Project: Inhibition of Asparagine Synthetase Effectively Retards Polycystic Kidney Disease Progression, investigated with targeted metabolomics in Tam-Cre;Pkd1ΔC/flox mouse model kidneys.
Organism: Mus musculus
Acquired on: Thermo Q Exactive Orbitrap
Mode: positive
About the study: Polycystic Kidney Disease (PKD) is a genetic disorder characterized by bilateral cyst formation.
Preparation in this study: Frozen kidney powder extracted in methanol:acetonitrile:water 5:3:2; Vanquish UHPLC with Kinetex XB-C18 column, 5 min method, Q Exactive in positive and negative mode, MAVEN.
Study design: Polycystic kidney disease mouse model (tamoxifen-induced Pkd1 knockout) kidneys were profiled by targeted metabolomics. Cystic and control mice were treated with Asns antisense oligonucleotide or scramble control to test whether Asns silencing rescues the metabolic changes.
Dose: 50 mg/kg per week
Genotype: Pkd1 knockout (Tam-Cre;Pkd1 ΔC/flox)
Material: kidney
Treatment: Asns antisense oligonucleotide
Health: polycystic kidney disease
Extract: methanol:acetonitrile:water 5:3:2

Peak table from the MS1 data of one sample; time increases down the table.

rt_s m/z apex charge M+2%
118 155.047 7.4e4 - -
118 153.127 6.6e4 - -
119 290.269 1.5e6 1 -
119 423.758 4.6e5 - -
119 216.196 4.2e5 - -
119 285.290 3.0e5 - -
119 112.520 3.0e5 - -
119 348.326 2.3e5 - -
119 90.009 2.1e5 - -
119 184.073 1.5e5 - -
119 436.766 9.3e4 - -
119 255.159 7.6e4 - -
119 186.222 1.2e6 1 -
119 320.295 5.7e5 - -
119 526.293 5.0e5 1 -
119 418.748 4.3e5 - -
119 363.217 4.3e5 - -
119 200.165 1.8e5 - -
119 328.142 1.6e5 - -
119 384.296 1.5e5 - -
119 401.266 1.4e5 - -
119 415.233 1.2e5 - -
119 378.243 7.5e4 - -
119 423.261 7.3e4 - -
119 132.531 3.8e5 - -
119 412.306 3.3e5 - -
119 508.376 2.6e5 - -
119 340.157 2.6e5 - -
119 130.522 2.4e5 - -
119 400.266 2.0e5 - -
119 317.660 1.4e5 - -
119 132.035 1.1e5 - -
119 342.155 9.1e4 - -
119 87.176 7.9e4 - -
119 149.956 7.7e4 - -
119 442.748 7.5e4 - -
119 188.979 5.5e4 - -
119 546.356 1.3e6 1 -
119 296.146 7.3e5 2 -
119 518.322 7.1e5 1 -
119 272.258 5.7e5 - -
119 266.173 4.7e5 - -
119 297.146 3.1e5 - -
119 410.290 2.5e5 - -
119 498.289 2.3e5 1 -
119 207.124 1.9e5 - -
119 389.251 1.9e5 - -
119 568.340 1.9e5 - -
119 367.269 1.6e5 - -
119 120.026 1.5e5 - -
119 152.016 1.2e5 - -
119 462.343 1.1e5 - -
119 431.756 1.0e5 - -
119 198.185 1.0e5 - -
119 266.284 9.5e4 - -
119 420.258 9.0e4 - -
119 411.740 7.8e4 - -
119 349.329 7.0e4 - -
119 351.017 6.1e4 - -
120 388.306 1.1e6 1 -
120 368.279 7.2e5 1 -
120 405.285 6.5e5 1 -
120 387.274 6.2e5 1 -
120 427.267 5.9e5 1 -
120 516.299 4.2e5 1 -
120 406.748 3.8e5 1 -
120 151.112 3.1e5 - -
120 422.311 2.9e5 - -
120 316.660 1.7e5 - -
120 725.556 1.6e5 - -
120 135.080 1.2e5 - -
120 369.264 9.6e4 - -
120 246.170 9.6e4 - -
120 533.326 9.5e4 - -
120 480.278 9.1e4 - -
120 373.274 7.6e4 - -
120 422.751 7.0e4 - -
120 570.283 6.8e4 - -
120 112.021 6.3e4 - -
120 253.143 6.3e4 - -
120 112.520 2.4e5 - -
120 478.329 1.7e5 - -
120 504.345 1.1e5 - -
120 415.763 6.9e4 - -
120 351.283 6.5e4 - -
120 239.128 6.3e4 - -
120 171.149 3.3e5 - -
120 440.314 3.1e5 - -
120 200.237 2.7e5 - -
120 110.520 2.4e5 - -
120 199.130 2.1e5 - -
120 304.230 1.2e5 - -
120 178.035 6.8e4 - -
120 408.257 6.3e4 - -
120 346.310 3.4e5 1 -
120 130.533 3.1e5 - -
120 813.684 1.5e5 - -
120 132.035 1.4e5 - -
120 141.091 1.0e5 - -
120 256.264 7.8e4 - -
